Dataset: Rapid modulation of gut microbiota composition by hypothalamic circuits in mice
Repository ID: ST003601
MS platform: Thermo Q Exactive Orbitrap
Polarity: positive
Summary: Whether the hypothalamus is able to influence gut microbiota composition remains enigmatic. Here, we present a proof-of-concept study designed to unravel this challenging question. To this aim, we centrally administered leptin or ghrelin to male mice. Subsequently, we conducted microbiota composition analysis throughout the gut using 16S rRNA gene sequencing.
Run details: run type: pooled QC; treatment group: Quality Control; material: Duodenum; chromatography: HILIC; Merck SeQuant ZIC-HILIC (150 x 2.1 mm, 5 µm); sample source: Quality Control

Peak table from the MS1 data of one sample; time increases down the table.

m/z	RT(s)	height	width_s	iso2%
184.072	495	1.5e5	20	-
800.615	499	5.8e5	17	-
399.260	499	4.4e5	23	-
346.233	502	4.4e5	33	-
215.138	505	9.1e5	16	-
76.076	505	3.3e5	32	-
81.046	505	1.8e5	36	-
134.027	508	7.3e5	13	-
442.265	508	3.8e5	13	-
374.228	508	2.7e5	22	-
110.020	512	8.2e5	42	-
209.092	512	7.2e5	16	-
429.270	512	5.1e5	19	-
106.052	512	2.8e5	26	-
530.297	512	2.8e5	19	-
150.058	512	2.1e5	48	-
357.354	512	1.8e5	26	-
263.138	515	1.4e6	16	-
288.191	515	1.2e6	16	-
74.096	515	8.6e5	16	-
385.244	515	4.4e5	22	-
417.234	515	3.9e5	16	-
320.163	515	3.0e5	19	-
463.255	515	2.7e5	10	-
780.503	515	1.8e5	23	-
84.081	518	1.4e6	61	-
555.310	518	1.3e6	10	-
61.040	518	1.3e6	19	-
134.081	518	1.3e6	10	-
130.159	518	6.4e5	19	-
360.191	518	5.1e5	16	-
149.137	518	4.9e5	10	-
326.207	518	3.8e5	19	-
533.326	518	2.7e5	10	-
131.118	518	2.5e5	10	-
360.212	518	2.2e5	55	-
290.159	518	1.2e5	32	-
470.297	521	1.1e6	13	-
144.982	521	1.1e6	29	-
247.111	521	9.4e5	10	-
146.980	521	5.3e5	29	-
785.652	521	3.6e5	10	-
787.665	521	1.5e5	19	-
128.107	521	1.3e5	23	-
706.587	524	1.4e6	16	-
731.606	524	1.3e6	10	-
403.255	524	1.3e6	13	-
312.191	524	1.0e6	16	-
389.239	524	7.5e5	10	-
300.191	524	5.7e5	19	-
92.002	524	5.1e5	32	-
302.149	524	4.8e5	13	-
231.170	524	3.7e5	13	-
83.056	524	1.9e5	23	-
445.266	524	1.4e5	13	-
119.089	524	1.1e5	29	-
324.290	524	5.3e4	19	-
701.558	528	1.4e6	13	-
161.092	528	1.1e6	10	-
345.213	528	7.7e5	10	-
60.081	528	6.1e5	20	-
717.590	528	6.0e5	13	-
359.228	528	5.1e5	29	-
184.072	528	5.0e5	23	-
150.077	528	4.4e5	13	-
415.254	528	3.7e5	16	-
235.111	528	3.4e5	16	-
141.123	528	3.2e5	16	-
224.011	528	9.7e4	13	-
131.534	528	9.5e4	23	-
130.123	528	9.1e4	16	-
174.128	528	7.7e4	45	-
181.072	528	7.7e4	23	-
83.052	528	7.3e4	19	-
130.109	531	7.1e5	16	-
144.081	531	6.3e5	19	-
60.045	531	4.2e5	81	-
442.265	531	3.8e5	13	-
147.115	531	2.6e5	16	-
102.066	531	2.3e5	68	-
350.174	531	2.2e5	10	-
146.070	531	1.6e5	13	-
359.103	531	1.6e5	16	-
246.133	531	1.4e5	19	-
85.084	531	1.0e5	16	-
130.533	531	8.1e4	39	-
75.055	531	6.1e4	23	-
68.050	531	5.0e4	74	-
100.076	534	1.4e6	29	-
126.066	534	4.1e5	13	-
83.040	534	3.7e5	42	-
88.076	534	3.4e5	29	-
132.138	534	3.4e5	10	-
547.358	534	3.3e5	10	-
560.308	534	3.2e5	16	-
112.076	534	1.5e5	19	-
176.128	537	5.8e5	20	-
550.386	537	5.4e5	10	-
274.176	537	5.0e5	45	-
417.234	537	4.7e5	16	-
114.055	537	3.6e5	20	-
346.197	537	3.0e5	10	-
186.112	537	2.4e5	16	-
431.250	537	2.0e5	16	-
352.186	537	1.8e5	16	-
630.308	540	5.7e5	13	-
134.117	540	3.1e5	23	-
171.113	540	1.9e5	13	-
659.339	540	1.5e5	20	-
131.081	540	1.3e5	16	-
136.087	540	4.4e4	19	-
510.355	544	1.4e6	13	-
113.071	544	2.3e5	13	-
433.265	544	1.7e5	16	-
85.061	544	6.5e4	36	-
482.324	547	1.5e6	10	-
154.097	547	7.9e5	16	-
87.044	547	2.9e5	16	-
101.071	547	1.2e5	32	-
476.306	547	8.4e4	36	-
185.092	547	5.1e4	45	-
172.097	550	1.4e6	13	-
155.069	550	9.8e5	13	-
158.068	550	9.5e5	13	-
104.053	550	7.2e5	13	-
267.134	550	6.0e5	29	-
145.133	550	5.7e5	13	-
151.058	550	5.6e5	13	-
102.055	550	4.6e5	19	-
147.076	550	2.8e5	13	-
130.050	550	2.1e5	29	-
486.292	550	1.7e5	13	-
153.066	550	6.7e4	26	-
61.040	553	9.0e5	26	-
179.040	553	8.8e5	10	-
177.043	553	8.6e5	10	-
105.042	553	6.2e5	58	-
120.097	553	3.8e5	13	-
300.200	553	2.6e5	23	-
181.037	553	2.6e5	10	-
140.082	553	2.1e5	23	-
168.065	553	1.7e5	26	-
130.061	553	1.3e5	52	-
120.095	553	1.2e5	13	-
512.334	553	1.2e5	16	-
559.307	553	1.0e5	13	-
170.092	553	4.9e4	29	-
60.081	557	4.1e5	32	-
141.066	557	3.3e5	13	-
502.287	557	1.1e5	16	-
194.048	557	1.1e5	23	-
106.052	557	1.1e5	52	-
138.068	557	1.1e5	19	-
180.087	557	1.0e5	19	-
96.057	557	8.2e4	55	-
300.289	557	4.2e4	19	-
202.118	560	1.3e6	19	-
281.149	560	7.6e5	10	-
383.228	560	7.6e5	13	-
120.066	560	7.5e5	13	-
72.081	560	6.2e5	19	-
297.144	560	6.0e5	16	-
144.065	560	5.3e5	13	-
286.176	560	4.9e5	39	-
129.102	560	3.7e5	13	-
430.265	560	2.7e5	13	-
371.228	560	2.6e5	13	-
352.186	560	2.4e5	13	-
344.163	560	2.2e5	13	-
461.260	560	1.9e5	29	-
182.081	560	1.8e5	16	-
470.297	560	1.8e5	13	-
226.118	560	1.6e5	147	-
108.057	560	1.4e5	52	-
358.197	560	1.1e5	23	-
250.128	560	1.1e5	19	-
599.339	560	1.0e5	13	-
474.292	560	1.0e5	36	-
579.350	560	9.9e4	19	-
489.271	560	9.8e4	16	-
444.281	560	9.3e4	19	-
131.162	560	8.3e4	48	-
421.211	560	8.2e4	16	-
508.277	560	6.9e4	19	-
100.112	560	6.1e4	39	-
97.040	560	4.6e4	16	-
269.107	560	3.7e4	26	-
146.117	563	1.4e6	23	-
217.155	563	9.6e5	10	-
116.071	563	9.1e5	52	-
357.213	563	4.4e5	39	-
318.148	563	3.6e5	13	-
88.039	563	3.0e5	99	-
66.034	563	2.7e5	106	-
330.202	563	2.5e5	29	-
130.109	563	2.4e5	39	-
401.239	563	2.2e5	20	-
363.169	563	1.7e5	26	-
81.047	563	1.4e5	45	-
166.080	563	1.3e5	78	-
